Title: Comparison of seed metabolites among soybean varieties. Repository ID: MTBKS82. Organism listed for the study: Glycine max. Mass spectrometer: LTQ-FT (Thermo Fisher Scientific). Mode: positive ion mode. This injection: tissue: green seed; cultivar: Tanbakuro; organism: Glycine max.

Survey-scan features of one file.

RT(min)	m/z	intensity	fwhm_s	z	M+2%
51.79	777.552	6.7e3	65	-	-
51.83	615.499	1.3e4	62	-	-
51.88	1118.691	6.3e3	438	-	-
51.97	599.410	7.7e3	32	1	-
52.01	379.038	5.3e3	107	-	-
52.32	235.181	1.7e4	11	-	-
52.55	235.180	2.0e4	29	-	-
52.96	380.032	1.3e4	123	-	-
53.17	235.180	2.2e4	70	-	-
53.28	871.575	3.6e4	218	1	27
53.54	235.181	1.9e4	11	1	-
53.67	376.038	2.4e4	482	-	-
53.67	378.035	1.9e4	202	-	-
53.84	897.628	6.6e3	75	-	-
53.88	235.180	2.2e4	19	-	-
53.88	1124.712	5.1e3	40	-	-
54.01	1123.709	7.8e3	126	-	-
54.04	282.279	3.5e4	19	1	-
54.08	1125.683	6.5e3	275	-	-
54.20	235.180	2.0e4	21	-	-
54.33	380.032	1.2e4	13	-	-
54.65	714.552	1.5e4	46	1	16
54.74	885.553	6.5e3	159	1	-
54.74	793.566	6.5e3	46	-	-
54.96	613.483	2.6e4	40	1	-
54.96	775.536	7.2e3	43	1	16
55.05	792.563	9.4e3	46	-	-
55.42	235.180	2.1e4	79	-	-
55.42	380.032	1.1e4	130	-	-
55.51	235.181	1.9e4	11	-	-
55.55	1123.708	7.9e3	79	-	-
55.83	1123.677	2.8e4	270	-	-
55.83	235.180	2.0e4	19	-	-
55.96	1124.680	1.9e4	272	-	-
55.96	235.181	1.7e4	11	-	-
56.42	235.180	2.0e4	24	-	-
56.51	568.428	5.8e3	24	1	-
56.55	551.425	6.2e3	19	-	-
56.60	714.552	1.4e4	16	1	15
56.64	1139.654	4.2e4	11	1	25
56.64	1132.741	2.5e4	60	1	30
56.64	1139.614	6.9e3	15	1	-
56.69	716.524	8.7e3	10	1	-
56.73	776.366	5.8e3	9	-	-
56.73	969.611	5.6e3	12	-	-
56.73	775.765	5.2e3	14	3	-
56.76	775.941	4.8e4	12	-	-
56.76	775.741	4.6e4	12	1	-
56.76	776.141	3.7e4	12	-	-
56.76	969.424	3.3e4	12	2	-
56.76	776.342	3.0e4	12	-	-
56.76	775.541	2.5e4	9	1	-
56.76	969.173	1.5e4	9	2	-
56.76	1292.570	7.0e3	7	-	-
56.76	775.699	6.6e3	12	-	-
56.76	775.901	6.2e3	14	-	-
56.80	775.965	5.6e3	12	-	-
